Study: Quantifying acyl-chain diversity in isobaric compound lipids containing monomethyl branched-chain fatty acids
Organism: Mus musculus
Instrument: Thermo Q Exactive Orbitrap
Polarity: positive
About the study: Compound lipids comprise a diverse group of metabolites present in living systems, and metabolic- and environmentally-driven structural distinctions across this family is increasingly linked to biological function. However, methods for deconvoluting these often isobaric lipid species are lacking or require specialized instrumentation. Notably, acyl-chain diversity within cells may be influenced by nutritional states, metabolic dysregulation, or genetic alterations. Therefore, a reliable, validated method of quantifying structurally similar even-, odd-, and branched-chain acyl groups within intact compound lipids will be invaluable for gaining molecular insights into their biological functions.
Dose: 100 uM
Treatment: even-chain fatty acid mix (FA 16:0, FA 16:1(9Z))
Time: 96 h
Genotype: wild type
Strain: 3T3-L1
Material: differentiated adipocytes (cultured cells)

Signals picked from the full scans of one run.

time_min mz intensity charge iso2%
26.13 916.8289 2.3e6 1 -
26.14 897.7294 3.0e6 1 32
26.14 859.7742 1.3e6 - -
26.16 1740.5215 3.5e6 1 85
26.16 870.7910 2.6e6 1 19
26.16 909.8086 2.3e6 1 -
26.16 860.7727 1.2e6 1 -
26.16 1735.5679 1.1e6 1 86
26.16 219.4495 4.2e5 - -
26.16 634.4511 4.0e5 - -
26.17 846.7911 1.6e6 1 -
26.17 219.1987 9.2e5 - -
26.20 1709.5526 2.1e6 1 87
26.22 908.8056 3.5e6 - -
26.22 1714.5066 3.3e6 1 82
26.22 850.6515 2.3e6 - -
26.22 561.5233 8.6e5 - -
26.22 563.5392 6.9e5 - -
26.23 834.7555 3.7e6 1 -
26.23 871.7139 3.5e6 1 23
26.23 833.7582 1.9e6 - -
26.23 792.7063 1.1e6 - -
26.23 576.5061 1.0e6 - -
26.24 605.5472 2.6e6 1 -
26.24 212.6948 1.7e6 2 -
26.24 663.4527 1.1e6 - -
26.24 212.9456 8.0e5 - -
26.24 265.2519 4.8e5 - -
26.26 563.5024 1.8e6 1 -
26.26 537.5232 1.3e6 - -
26.26 807.7270 6.8e5 - -
26.27 547.5074 8.4e5 - -
26.29 914.8152 2.3e6 - -
26.29 549.5224 2.1e6 1 -
26.29 580.5363 1.5e6 - -
26.30 1657.5208 4.2e6 1 59
26.30 793.7107 7.4e5 - -
26.30 803.7488 6.1e5 - -
26.32 911.8725 1.0e6 - -
26.32 313.2729 8.1e5 - -
26.32 822.7888 7.6e5 - -
26.33 1631.5058 3.9e6 1 84
26.33 825.6677 1.7e6 - -
26.33 206.1910 1.3e6 - -
26.33 206.4418 6.2e5 - -
26.34 1662.4752 3.9e6 1 72
26.34 833.7784 2.3e6 - -
26.34 575.5027 2.2e6 - -
26.34 551.4573 9.2e5 - -
26.34 538.4905 6.8e5 - -
26.37 845.6982 3.5e6 1 29
26.37 888.7998 3.5e6 - -
26.37 777.7317 1.3e6 1 -
26.37 860.7686 9.0e5 - -
26.39 832.7740 4.3e6 - -
26.39 521.4922 3.3e6 1 -
26.39 535.5078 2.9e6 1 -
26.39 535.4722 1.1e6 - -
26.39 799.7143 6.0e5 1 -
26.39 1072.9467 5.7e5 - -
26.40 858.7902 8.4e5 - -
26.42 240.2682 1.3e6 - -
26.42 1651.4775 4.2e5 - -
26.43 495.4765 1.4e6 1 -
26.43 1676.4918 6.5e5 1 87
26.44 929.8354 3.1e6 - -
26.44 768.7425 2.2e6 1 19
26.44 509.4923 1.6e6 1 -
26.44 811.7151 7.4e5 1 -
26.44 751.7169 5.9e5 1 -
26.44 732.5523 4.6e5 - -
26.46 958.8778 4.8e5 - -
26.47 921.7888 1.2e6 1 17
26.49 940.8291 5.9e5 1 -
26.50 843.7405 2.5e6 1 -
26.50 523.4722 1.9e6 1 -
26.50 780.7433 1.7e6 1 20
26.50 942.8455 9.2e5 1 -
26.50 915.7762 7.2e5 1 -
26.50 986.9103 6.9e5 1 -
26.50 859.7147 6.8e5 1 -
26.50 944.8600 6.7e5 1 -
26.52 914.8153 2.1e6 1 -
26.52 972.8943 5.1e5 1 -
26.53 794.7218 1.7e6 1 -
26.53 617.5498 4.5e5 1 -
26.54 946.8786 3.5e6 1 -
26.54 932.8631 3.1e6 1 -
26.54 974.9101 3.0e6 1 27
26.54 537.5233 1.9e6 1 9
26.54 911.7473 1.6e6 1 25
26.54 889.7619 1.5e6 - -
26.54 867.7775 1.2e6 1 -
26.54 809.7412 1.1e6 - -
26.54 819.7265 9.4e5 - -
26.54 807.7258 6.7e5 - -
26.54 1768.5566 5.8e5 1 76
26.54 604.5370 5.6e5 - -
26.54 843.7797 5.0e5 1 -
26.56 589.5547 1.7e6 1 11
26.56 611.5392 7.0e5 1 -
26.59 954.8451 1.4e6 1 -
26.60 885.7300 3.1e6 1 23
26.60 1742.5398 1.2e6 1 84
26.60 862.8213 9.6e5 - -
26.60 936.8382 4.2e5 - -
26.62 1716.5235 2.9e6 1 70
26.62 605.5499 1.0e6 1 -
26.62 898.8185 6.4e5 - -
26.62 1711.5672 6.0e5 1 -
26.62 937.7448 4.4e5 1 -
26.62 952.8312 4.4e5 1 -
26.63 904.8696 8.1e5 1 -
26.63 216.1988 4.3e5 2 -
26.65 817.7637 2.5e6 1 19
26.65 563.5043 2.4e6 1 -
26.65 840.7497 1.0e6 1 -
26.65 863.8256 6.6e5 - -
26.65 876.8370 5.4e5 1 -
26.65 1060.9460 4.1e5 - -
26.66 896.8063 1.1e6 1 -
26.66 1686.5125 4.8e5 1 73
26.67 589.5187 5.0e5 - -
26.67 933.7872 4.7e5 - -
26.69 1690.5086 2.0e6 1 64
26.69 918.8856 4.6e5 - -
26.69 1685.5527 4.0e5 - -
26.70 846.7901 1.6e6 1 -
26.70 872.8052 7.5e5 1 -
26.70 869.8224 4.7e5 - -
26.72 881.8337 3.5e6 1 -
26.72 859.7142 2.4e6 1 -
26.72 579.5341 1.6e6 1 15
26.72 549.5217 1.4e6 1 -
26.72 1660.5046 6.2e5 1 51
26.72 1659.5355 5.4e5 - -
26.73 1664.4919 1.8e6 1 75
26.75 846.7514 2.4e6 - -
26.75 875.7873 9.1e5 - -
26.75 907.7719 6.0e5 1 -
26.75 760.5833 5.0e5 - -
26.75 861.7700 5.0e5 - -
26.76 836.7685 3.7e6 1 -
26.76 834.7536 2.8e6 1 -
26.76 862.7834 2.2e6 1 -
26.76 794.7224 1.9e6 1 -
26.76 878.8523 1.5e6 1 -
26.76 796.7368 1.5e6 - -
26.76 792.7071 1.2e6 - -
26.76 1634.4820 1.1e6 1 57
26.76 807.7255 8.1e5 - -
26.76 732.5530 5.1e5 - -
26.76 780.7054 4.4e5 - -
26.76 547.4716 4.3e5 - -
26.77 837.8081 1.3e6 - -
26.77 892.8686 1.2e6 1 -
26.77 850.8211 1.0e6 1 -
26.79 820.7749 4.1e6 1 -
26.79 825.7306 3.9e5 1 -
26.79 1079.9169 3.8e5 1 -
26.82 523.5078 2.5e6 1 7
26.82 1074.9626 1.0e6 1 32
26.82 852.8354 5.5e5 1 -
26.82 829.7028 4.2e5 1 -
26.83 765.7322 1.8e6 1 16
26.83 935.8031 1.6e6 1 24
26.83 787.7142 1.5e6 1 17
26.83 523.4719 1.4e6 1 -
26.85 858.7941 7.4e5 1 -
26.85 986.9105 4.9e5 1 -
26.85 866.8523 4.4e5 1 21
26.85 824.8048 4.2e5 1 -
26.88 537.4880 1.8e6 1 7
26.88 1000.9250 5.6e5 1 27
26.88 1101.9818 4.4e5 - -
26.88 972.8943 4.3e5 1 -
26.88 1014.9411 4.2e5 1 26
26.89 794.7592 2.1e6 1 -
26.89 956.8631 1.3e6 1 -
26.89 414.2689 1.1e6 1 -
26.89 811.7560 7.9e5 - -
26.89 954.8472 7.9e5 - -
26.89 855.7404 4.8e5 1 -
26.89 631.5647 4.7e5 1 -
26.89 924.8375 4.2e5 1 -
26.90 928.8319 2.4e6 1 -
26.90 857.7558 8.7e5 - -
26.92 960.8944 3.2e6 1 -
26.92 925.7607 1.8e6 1 33
26.93 974.9103 3.7e6 1 28
26.93 988.9257 3.1e6 1 24
26.93 946.8783 2.7e6 1 -
26.93 874.8225 8.3e5 1 -
26.93 1100.9783 5.3e5 - -
26.93 1796.5858 5.2e5 1 83
26.95 898.8214 1.4e6 1 21
26.95 1048.9482 4.0e5 1 -
26.96 936.8376 5.3e5 1 -
26.98 860.7682 8.0e5 - -
26.98 732.5521 7.1e5 - -
